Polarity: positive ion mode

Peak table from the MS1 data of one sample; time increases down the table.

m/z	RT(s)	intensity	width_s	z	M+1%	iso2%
119.966	390	1.9e1	9	-	-	-
112.968	391	1.6e1	6	-	-	-
304.876	391	1.6e1	6	-	-	-
121.971	392	5.1e0	11	-	-	-
158.018	393	2.0e1	6	-	-	-
149.946	393	1.6e1	7	-	-	-
301.871	393	1.0e1	9	-	-	-
111.525	393	5.1e0	8	-	-	-
118.965	394	9.1e0	5	-	-	-
112.023	395	1.7e1	8	-	-	-
144.972	395	9.1e0	11	-	-	-
252.875	395	5.1e0	10	-	-	-
114.979	396	1.4e1	8	-	-	-
135.980	397	2.0e1	6	-	-	-
147.949	398	1.7e1	8	-	-	-
103.968	398	1.0e1	15	-	-	-
302.862	398	6.1e0	7	-	-	-
297.102	399	1.8e1	28	-	-	-
183.936	399	9.1e0	11	-	-	-
179.002	400	1.9e1	18	-	-	-
100.964	400	1.7e1	17	-	-	-
108.522	400	1.4e1	6	-	-	-
281.074	401	1.2e1	12	-	-	-
260.905	401	1.1e1	7	-	-	-
259.876	402	9.1e0	9	-	-	-
124.971	403	1.1e1	13	-	-	-
142.967	403	8.4e0	5	-	-	-
184.939	404	1.9e1	22	-	-	-
202.438	404	9.1e0	6	-	-	-
272.906	404	7.1e0	9	-	-	-
117.941	405	1.6e1	9	-	-	-
155.014	405	1.2e1	7	-	-	-
110.985	405	1.2e1	9	-	-	-
161.982	405	7.1e0	7	-	-	-
102.515	406	1.2e1	15	-	-	-
298.884	406	9.1e0	11	-	-	-
116.978	408	1.5e1	18	-	-	-
144.976	408	1.3e1	14	-	-	-
243.901	409	1.5e1	5	-	-	-
163.973	411	4.1e0	7	-	-	-
158.013	412	1.8e1	20	-	-	-
111.979	412	7.1e0	27	-	-	-
301.875	413	1.1e1	12	-	-	-
189.939	413	8.1e0	10	-	-	-
244.906	413	8.0e0	10	-	-	-
262.896	413	6.1e0	9	-	-	-
108.910	413	5.1e0	9	-	-	-
405.785	414	5.1e0	7	-	-	-
133.940	415	1.2e1	18	-	-	-
180.984	415	5.1e0	8	-	-	-
156.974	416	7.1e0	12	-	-	-
153.139	416	7.1e0	8	-	-	-
131.985	416	4.1e0	6	-	-	-
153.967	418	1.7e1	23	-	-	-
158.017	418	1.1e1	13	-	-	-
103.970	418	9.9e0	23	-	-	-
303.878	418	9.2e0	6	-	-	-
109.976	419	1.7e1	10	-	-	-
297.100	419	1.7e1	13	-	-	-
174.970	419	6.5e0	6	-	-	-
118.971	420	1.1e1	13	-	-	-
183.937	420	1.1e1	16	-	-	-
182.977	421	2.1e1	16	-	-	-
112.966	421	2.0e1	30	-	-	-
211.444	421	7.4e0	37	-	-	-
135.938	421	5.1e0	17	-	-	-
108.921	421	5.1e0	9	-	-	-
157.006	422	7.1e0	11	-	-	-
100.577	422	5.0e0	9	-	-	-
100.444	422	3.0e0	8	-	-	-
153.972	423	1.8e1	14	-	-	-
158.014	423	1.3e1	10	-	-	-
109.519	423	7.1e0	13	-	-	-
223.082	423	7.1e0	10	-	-	-
243.902	424	1.8e1	6	-	-	-
199.194	424	4.1e0	9	-	-	-
267.915	426	1.6e1	9	-	-	-
119.967	426	1.6e1	5	-	-	-
110.985	426	1.0e1	6	-	-	-
236.959	426	7.1e0	7	-	-	-
146.969	429	8.1e0	6	-	-	-
188.991	429	7.1e0	8	-	-	-
285.870	430	6.1e0	9	-	-	-
211.448	430	6.1e0	9	-	-	-
301.870	431	1.2e1	7	-	-	-
281.067	431	1.0e1	23	-	-	-
102.513	432	1.4e1	13	-	-	-
109.975	432	1.3e1	8	-	-	-
245.902	432	9.1e0	7	-	-	-
108.523	432	8.1e0	10	-	-	-
329.851	432	4.1e0	6	-	-	-
289.852	432	3.4e0	7	-	-	-
181.939	433	1.4e1	11	-	-	-
108.519	434	1.0e1	9	-	-	-
111.979	434	9.1e0	5	-	-	-
110.981	434	8.5e0	9	-	-	-
102.959	434	7.1e0	6	-	-	-
163.049	435	1.2e1	7	-	-	-
156.976	435	1.2e1	7	-	-	-
116.971	436	1.6e1	7	-	-	-
183.929	437	8.6e0	5	-	-	-
180.003	437	5.5e0	11	-	-	-
184.940	438	1.9e1	13	-	-	-
119.966	438	1.6e1	12	-	-	-
291.907	438	1.1e1	14	-	-	-
174.972	438	7.1e0	15	-	-	-
185.939	441	1.7e1	10	-	-	-
108.971	441	1.6e1	12	-	-	-
211.447	441	7.1e0	8	-	-	-
100.153	441	3.0e0	8	-	-	-
300.886	442	9.5e0	5	-	-	-
108.911	442	9.1e0	12	-	-	-
133.941	442	7.1e0	4	-	-	-
275.909	443	5.1e0	13	-	-	-
101.286	445	4.1e0	11	-	-	-
157.003	446	1.1e1	7	-	-	-
153.138	446	1.0e1	15	-	-	-
301.876	447	6.1e0	9	-	-	-
159.983	448	1.0e1	9	-	-	-
296.902	449	7.8e0	6	-	-	-
126.976	450	1.2e1	5	-	-	-
109.521	450	9.1e0	5	-	-	-
144.996	450	5.1e0	6	-	-	-
130.978	451	2.1e1	10	-	-	-
189.941	451	1.6e1	3	-	-	-
181.937	451	1.3e1	9	-	-	-
214.194	451	5.1e0	8	-	-	-
153.965	452	1.5e1	5	-	-	-
143.005	452	1.2e1	6	-	-	-
111.528	453	1.5e1	4	-	-	-
108.521	453	1.5e1	13	-	-	-
100.480	453	1.1e1	5	-	-	-
250.882	453	1.0e1	15	-	-	-
101.078	453	8.1e0	12	-	-	-
101.219	453	4.1e0	8	-	-	-
149.947	455	1.3e1	16	-	-	-
201.013	455	4.1e0	7	-	-	-
189.938	456	1.1e1	6	-	-	-
102.098	456	4.1e0	8	-	-	-
103.970	458	1.1e1	14	-	-	-
149.028	459	3.5e0	9	-	-	-
183.933	460	1.4e1	11	-	-	-
124.965	460	1.3e1	6	-	-	-
117.941	460	1.1e1	11	-	-	-
112.528	460	3.0e0	6	-	-	-
158.014	461	1.6e1	6	-	-	-
298.101	461	7.1e0	6	-	-	-
179.003	463	2.0e1	24	-	-	-
149.944	463	1.4e1	10	-	-	-
267.911	463	1.2e1	7	-	-	-
301.873	463	8.1e0	9	-	-	-
108.914	464	7.1e0	7	-	-	-
144.999	464	5.1e0	12	-	-	-
245.899	465	9.1e0	8	-	-	-
208.954	465	7.1e0	5	-	-	-
293.901	466	1.0e1	6	-	-	-
302.877	467	9.6e0	6	-	-	-
119.968	468	1.7e1	28	-	-	-
241.903	468	1.4e1	12	-	-	-
100.907	468	4.1e0	8	-	-	-
211.439	469	5.5e0	5	-	-	-
143.000	470	2.1e1	13	-	-	-
187.934	470	2.1e1	8	-	-	-
155.978	470	1.0e1	24	-	-	-
159.973	470	8.1e0	8	-	-	-
100.423	470	5.1e0	11	-	-	-
188.991	470	4.1e0	9	-	-	-
179.002	471	1.7e1	9	-	-	-
118.970	471	1.0e1	9	-	-	-
333.844	471	8.1e0	9	-	-	-
144.975	472	1.0e1	6	-	-	-
236.953	472	7.1e0	7	-	-	-
184.937	473	1.9e1	32	-	-	-
255.867	473	7.1e0	8	-	-	-
147.947	474	1.9e1	6	-	-	-
106.911	474	6.1e0	9	-	-	-
391.307	475	1.4e1	7	-	-	-
124.967	475	1.2e1	8	-	-	-
153.972	475	1.1e1	14	-	-	-
176.967	476	7.1e0	11	-	-	-
189.939	477	1.5e1	20	-	-	-
244.902	477	5.1e0	7	-	-	-
171.153	477	3.0e0	9	-	-	-
108.524	479	1.6e1	11	-	-	-
111.122	479	4.1e0	8	-	-	-
410.831	479	4.1e0	12	-	-	-
306.909	481	1.3e1	8	-	-	-
241.898	481	1.2e1	7	-	-	-
100.294	481	6.1e0	9	-	-	-
101.106	483	6.1e0	14	-	-	-
131.986	483	3.0e0	14	-	-	-
119.967	484	1.9e1	6	-	-	-
153.138	484	1.2e1	13	-	-	-
174.969	484	1.1e1	7	-	-	-
291.900	484	9.4e0	8	-	-	-
411.013	485	1.5e1	6	-	-	-
297.103	485	1.1e1	10	-	-	-
109.976	485	1.1e1	16	-	-	-
124.969	486	1.4e1	40	-	-	-
118.969	486	8.1e0	11	-	-	-
